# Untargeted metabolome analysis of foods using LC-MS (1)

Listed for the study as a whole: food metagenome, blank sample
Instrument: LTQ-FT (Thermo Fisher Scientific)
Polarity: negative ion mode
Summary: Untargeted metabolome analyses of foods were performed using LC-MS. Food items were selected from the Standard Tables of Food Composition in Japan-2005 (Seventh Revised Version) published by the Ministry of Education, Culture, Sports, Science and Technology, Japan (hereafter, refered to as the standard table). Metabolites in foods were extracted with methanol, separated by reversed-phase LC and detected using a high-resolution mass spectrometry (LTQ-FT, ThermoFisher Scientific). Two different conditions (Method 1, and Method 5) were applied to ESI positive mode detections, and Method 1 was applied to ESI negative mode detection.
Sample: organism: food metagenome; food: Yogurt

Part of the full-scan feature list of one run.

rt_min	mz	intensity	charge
28.90	981.430	9.6e3	2
29.07	731.337	1.0e4	-
29.13	607.262	1.3e4	2
29.13	1215.532	8.0e3	1
29.18	1042.457	2.5e4	2
29.18	860.401	6.4e3	1
29.24	1196.611	1.0e4	1
29.30	1017.468	2.6e4	1
29.30	442.231	1.2e4	1
29.30	1114.595	8.6e3	1
29.35	747.400	2.4e4	1
29.35	372.143	1.3e4	1
29.40	703.363	9.2e3	1
29.45	432.210	1.5e4	1
29.45	733.374	8.5e3	1
29.54	956.582	8.7e3	1
29.54	675.231	6.8e3	1
29.62	806.454	3.7e4	1
29.62	487.253	2.9e4	1
29.62	690.537	7.7e3	-
29.62	629.225	7.6e3	-
29.62	673.283	7.4e3	1
29.62	659.267	6.8e3	1
29.66	545.295	2.7e4	1
29.66	575.291	2.6e4	1
29.66	638.302	1.9e4	1
29.66	611.283	1.8e4	1
29.66	457.242	1.7e4	1
29.66	501.269	1.1e4	-
29.66	115.063	1.1e4	-
29.66	867.424	9.0e3	1
29.70	600.337	6.8e3	-
29.74	761.353	1.9e4	1
29.74	1349.689	9.4e3	1
29.74	1177.607	6.0e3	1
29.78	1004.519	1.8e4	1
29.78	613.819	7.8e3	-
29.82	903.978	4.0e4	1
29.82	811.326	1.9e4	1
29.82	826.282	1.2e4	-
29.82	797.329	1.0e4	1
29.82	795.352	9.4e3	1
29.85	827.289	2.3e4	1
29.85	773.346	1.8e4	1
29.85	807.331	1.2e4	1
29.85	1027.620	1.0e4	1
29.85	773.334	7.8e3	1
29.85	613.858	7.3e3	-
29.85	774.389	6.6e3	-
29.88	1103.543	1.7e4	1
29.88	1130.563	6.4e3	1
29.88	613.837	5.9e3	-
29.92	561.253	1.0e4	1
29.92	672.406	8.9e3	1
29.92	1109.531	6.5e3	1
29.96	1280.627	4.1e4	1
29.96	904.479	3.7e4	1
29.96	752.276	1.2e4	1
30.05	686.374	9.6e3	1
30.08	674.338	1.8e4	1
30.08	904.429	1.5e4	1
30.08	1311.657	1.2e4	1
30.08	559.274	6.4e3	1
30.12	654.822	1.5e4	-
30.12	786.226	8.5e3	1
30.12	993.612	7.0e3	1
30.16	977.481	1.4e4	1
30.16	797.396	1.2e4	1
30.16	646.288	1.0e4	1
30.16	690.558	6.7e3	-
30.21	1310.654	1.7e4	-
30.21	1063.466	7.5e3	2
30.25	1090.477	6.0e3	1
30.37	863.429	7.5e3	1
30.37	1344.725	6.8e3	1
30.40	847.335	4.0e4	1
30.40	845.392	3.6e4	1
30.40	836.410	1.1e4	1
30.40	860.340	8.4e3	1
30.40	800.408	8.3e3	1
30.40	924.869	5.9e3	2
30.43	613.801	1.1e4	-
30.43	552.422	7.5e3	-
30.43	958.457	6.7e3	2
30.46	493.709	1.6e4	-
30.46	690.528	1.1e4	-
30.46	613.809	9.6e3	-
30.46	584.697	9.5e3	2
30.46	717.325	9.2e3	1
30.46	789.171	7.9e3	-
30.46	1116.986	7.1e3	-
30.46	586.260	7.0e3	-
30.46	535.725	6.7e3	2
30.46	1336.641	6.4e3	2
30.46	552.430	6.1e3	-
30.50	548.733	8.2e3	2
30.50	1120.626	7.8e3	-
30.50	1124.127	7.0e3	-
30.50	1127.651	6.3e3	-
30.50	1122.374	6.0e3	-
30.53	975.393	3.6e4	1
30.53	690.517	1.2e4	-
30.53	1183.547	9.9e3	-
30.53	789.153	8.2e3	-
30.53	487.192	6.0e3	-
30.56	932.389	3.6e4	1
30.56	1075.478	2.0e4	1
30.56	562.076	9.3e3	-
30.56	1173.431	6.5e3	-
30.60	970.380	2.8e4	1
30.60	968.401	2.3e4	1
30.60	954.406	1.7e4	1
30.60	615.252	1.6e4	2
30.60	956.382	1.6e4	1
30.60	985.335	1.6e4	-
30.60	1163.573	9.5e3	1
30.60	1030.401	7.8e3	-
30.60	613.817	7.2e3	-
30.60	888.399	6.3e3	-
30.64	804.413	2.2e4	1
30.64	1182.544	1.6e4	-
30.64	690.550	9.6e3	-
30.64	789.197	6.6e3	-
30.67	795.882	9.9e3	2
30.67	622.259	8.5e3	2
30.67	789.365	7.4e3	1
30.71	822.909	1.3e4	2
30.71	839.428	1.2e4	1
30.71	716.384	6.9e3	-
30.75	590.793	1.7e4	-
30.75	1236.512	6.7e3	1
30.75	708.318	6.4e3	1
30.79	1196.607	1.3e4	1
30.79	601.296	1.0e4	1
30.79	681.298	7.9e3	1
30.79	961.916	6.8e3	2
30.79	573.326	5.8e3	-
30.83	816.874	2.7e4	2
30.87	1114.074	1.1e4	2
30.92	900.446	1.5e4	1
30.96	757.368	3.0e4	1
30.96	1096.581	6.3e3	1
31.01	830.428	1.0e4	1
31.01	629.795	7.5e3	-
31.05	729.379	3.5e4	1
31.05	1187.591	2.2e4	2
31.05	1260.601	1.4e4	1
31.05	1033.045	7.4e3	2
31.09	574.274	7.6e3	1
31.13	752.845	3.8e4	2
31.13	970.008	1.5e4	2
31.13	1107.066	1.0e4	2
31.13	1001.007	7.6e3	2
31.17	947.416	1.5e4	1
31.17	951.984	8.7e3	2
31.17	1001.983	7.9e3	2
31.17	978.978	6.7e3	2
31.17	779.351	6.1e3	1
31.20	639.363	2.8e4	1
31.20	945.904	1.1e4	2
31.20	613.794	7.1e3	-
31.24	1109.528	3.5e4	1
31.24	662.298	1.7e4	2
31.24	1106.565	9.9e3	1
31.29	717.350	9.1e3	2
31.29	1325.606	8.2e3	1
31.29	690.517	7.2e3	-
31.32	1389.645	3.6e4	1
31.32	844.407	8.0e3	1
31.36	611.771	1.2e4	2
31.36	1310.593	6.7e3	1
31.39	239.997	1.2e4	-
31.39	853.308	8.0e3	1
31.39	544.734	6.8e3	-
31.39	951.856	6.3e3	2
31.39	552.419	5.9e3	-
31.43	800.465	3.7e4	1
31.43	846.471	1.4e4	1
31.43	242.013	1.2e4	-
31.47	1269.627	2.9e4	1
31.47	601.285	2.2e4	1
31.47	634.308	2.0e4	2
31.47	1029.505	1.8e4	1
31.50	756.401	3.6e4	1
31.58	1016.532	6.1e3	2
31.65	702.369	1.3e4	1
31.69	915.951	1.4e4	2
31.69	1015.525	9.7e3	-
31.69	613.803	8.8e3	-
31.69	789.169	6.4e3	-
31.72	1316.590	3.7e4	1
31.72	1220.549	2.7e4	1
31.72	961.432	2.0e4	1
31.72	1236.511	1.9e4	1
31.72	1184.549	1.6e4	-
31.72	1204.575	1.5e4	1
31.72	973.464	1.2e4	2
31.72	1282.520	1.1e4	1
31.72	1280.570	9.9e3	1
31.72	1209.554	9.7e3	2
31.72	519.214	9.5e3	-
31.72	1183.641	8.5e3	1
31.72	1184.526	7.7e3	-
31.72	1122.373	7.5e3	-
31.72	1266.547	6.9e3	1
31.72	236.526	6.5e3	-
31.75	403.220	3.9e4	1
31.75	629.795	1.1e4	-
31.75	690.508	9.4e3	-
31.75	613.786	9.2e3	-
31.75	516.976	8.5e3	-
31.75	789.152	6.9e3	-
31.79	1255.123	1.1e4	2
31.84	663.321	1.2e4	-
31.84	964.389	6.5e3	1
31.84	686.324	5.9e3	-
31.88	528.220	2.8e4	-
31.88	732.342	1.0e4	1
31.88	690.272	6.3e3	2
31.88	1099.847	5.9e3	-
31.96	945.904	2.6e4	2
31.96	779.350	1.4e4	2
31.96	672.303	5.9e3	2
32.05	882.449	1.8e4	1
32.05	828.405	1.5e4	1
32.09	645.310	3.0e4	1
32.09	652.829	1.7e4	2
32.09	1306.668	1.1e4	1
32.09	1392.636	8.3e3	2
32.13	1222.247	1.4e4	3
32.17	572.306	2.4e4	1
32.17	1233.671	1.0e4	1
32.17	713.432	9.2e3	1
32.21	939.471	2.5e4	1
32.21	859.353	1.4e4	1
32.25	1073.553	1.7e4	1
32.25	790.423	1.0e4	1
32.25	701.306	9.9e3	2
32.29	1316.591	4.1e4	1
32.33	1100.072	2.3e4	1
32.33	1054.536	1.2e4	1
32.33	242.013	1.0e4	-
32.37	1020.548	1.4e4	-
32.37	1008.536	1.1e4	2
32.37	1100.573	8.3e3	-
32.37	1180.048	7.2e3	1
32.37	789.177	6.2e3	-
32.41	1017.981	1.3e4	1
32.41	1050.044	1.2e4	-
32.41	1089.014	6.9e3	1
32.41	552.442	6.5e3	-
32.44	1035.528	2.9e4	2
32.44	1037.022	1.6e4	1
32.44	1044.501	1.2e4	2
32.44	1026.459	1.0e4	2
32.44	660.338	7.0e3	-
32.44	690.523	6.4e3	-
32.48	1017.502	2.5e4	2
32.48	1049.041	1.8e4	2
32.48	544.264	1.8e4	1
32.48	924.901	1.5e4	2
32.48	1066.529	1.2e4	2
32.48	1067.507	8.4e3	2
32.48	768.512	7.7e3	-
32.52	788.445	1.1e4	1
32.52	1045.504	7.5e3	-
32.52	987.541	6.8e3	1
32.52	1018.581	6.8e3	1
32.52	203.515	6.4e3	-
32.56	1017.481	1.3e4	1
32.56	1028.534	1.1e4	2
32.56	613.824	9.0e3	-
32.60	789.198	6.8e3	-
32.63	734.301	2.2e4	2
32.63	798.403	1.9e4	1
32.63	601.285	9.1e3	-
32.63	1089.516	8.8e3	-
32.63	613.814	7.6e3	-
32.66	889.374	9.3e3	1
32.66	670.355	6.1e3	-
32.70	1122.631	2.5e4	1
32.70	690.552	7.6e3	-
32.74	1017.482	1.1e4	-
32.74	530.284	9.1e3	1
32.78	672.395	1.3e4	-
32.78	626.400	1.0e4	-
32.78	671.338	7.6e3	-
32.82	1317.557	1.7e4	2
32.82	1026.458	1.3e4	2
32.82	945.906	1.1e4	2
32.82	781.459	6.4e3	1
32.82	573.269	6.3e3	-
32.86	490.235	2.8e4	1
32.86	569.295	2.3e4	1
32.86	779.351	1.3e4	2
32.86	1160.634	1.2e4	1
32.86	690.514	6.6e3	-
32.86	613.792	6.5e3	-
32.91	574.264	7.2e3	-
32.91	1268.616	6.5e3	1
32.96	1117.467	1.1e4	1
33.00	814.517	3.9e4	1
33.00	987.539	2.4e4	1
33.00	1233.615	1.6e4	-
33.00	690.540	7.6e3	-
33.04	616.303	2.4e4	2
33.04	369.140	8.5e3	-
33.07	825.428	9.1e3	1
33.07	1037.034	7.6e3	-
33.07	1009.037	6.9e3	2
33.11	860.366	1.4e4	1
33.11	895.453	9.5e3	1
33.15	834.450	1.3e4	1
33.19	1106.669	7.2e3	1
33.22	369.140	2.8e4	1
33.22	872.441	1.7e4	-
33.22	413.167	1.1e4	-
33.26	530.284	2.9e4	1
33.26	671.337	2.1e4	1
33.26	1344.707	1.1e4	1
33.26	604.248	7.4e3	-
33.26	394.589	6.8e3	-
33.26	424.942	6.3e3	-
33.26	1250.691	6.1e3	1
33.30	613.801	1.1e4	-
33.30	659.326	1.1e4	-
33.30	323.135	7.8e3	-
33.30	552.423	7.2e3	-
33.30	1172.007	6.1e3	-
33.30	1381.016	6.0e3	-
33.33	779.349	3.0e4	2
33.33	1426.664	1.6e4	-
33.33	1426.330	1.5e4	1
33.33	1425.996	1.4e4	1
33.33	866.512	1.3e4	1
33.33	754.359	6.7e3	1
33.33	1165.452	6.3e3	1
33.37	1233.616	2.5e4	1
33.37	1066.546	2.2e4	1
33.37	871.939	2.1e4	1
33.37	1147.595	1.3e4	2
33.37	770.374	1.1e4	-
33.37	613.782	9.2e3	-
33.37	792.345	6.1e3	1
33.37	552.400	6.0e3	-
33.40	613.793	1.2e4	-
33.40	1013.511	1.0e4	-
33.40	493.708	8.3e3	-
33.40	1264.615	8.1e3	2
33.40	789.143	6.5e3	-
33.40	1387.712	6.3e3	-
33.40	552.411	5.9e3	-
33.45	801.392	1.2e4	2
33.45	735.326	8.3e3	2
33.48	828.926	3.5e4	2
33.48	558.229	2.0e4	-
33.51	755.443	9.0e3	1
33.51	995.538	7.0e3	-
33.55	716.348	9.0e3	1
33.55	464.216	6.5e3	-
33.59	1092.472	9.6e3	1
33.59	1173.997	7.3e3	2
33.59	1317.684	7.2e3	1
33.59	1404.718	6.9e3	1
33.63	1106.558	9.6e3	1
33.63	289.038	6.7e3	-
33.63	786.226	6.6e3	-
33.63	459.173	6.5e3	-
33.67	607.274	2.1e4	1
33.71	659.326	2.8e4	1
33.71	1059.480	1.2e4	1
33.71	1060.529	6.7e3	1
33.74	604.248	2.8e4	1
33.74	1000.498	2.4e4	1
33.74	1110.508	1.9e4	1
33.74	631.295	6.6e3	-
33.77	675.304	1.0e4	1
33.77	729.241	9.7e3	-
33.77	1202.152	8.4e3	2
33.77	966.912	7.1e3	1
33.77	1225.155	6.8e3	2
33.81	789.155	6.7e3	-
33.84	971.399	2.4e4	1
33.84	1332.702	1.5e4	2
33.84	1309.699	1.1e4	2
33.84	989.891	1.0e4	2
33.84	994.417	7.0e3	1
33.84	729.832	6.6e3	2
33.88	1305.630	1.9e4	1
33.88	1369.235	6.1e3	2
33.92	1046.553	1.3e4	1
33.92	1096.602	7.2e3	1
33.92	1114.560	6.6e3	1
33.92	1126.613	6.1e3	1
33.92	551.249	5.9e3	-
33.96	915.466	1.6e4	1
33.96	789.187	1.3e4	-
33.96	552.443	8.0e3	-
33.96	424.957	6.9e3	-
33.96	1153.464	6.0e3	-
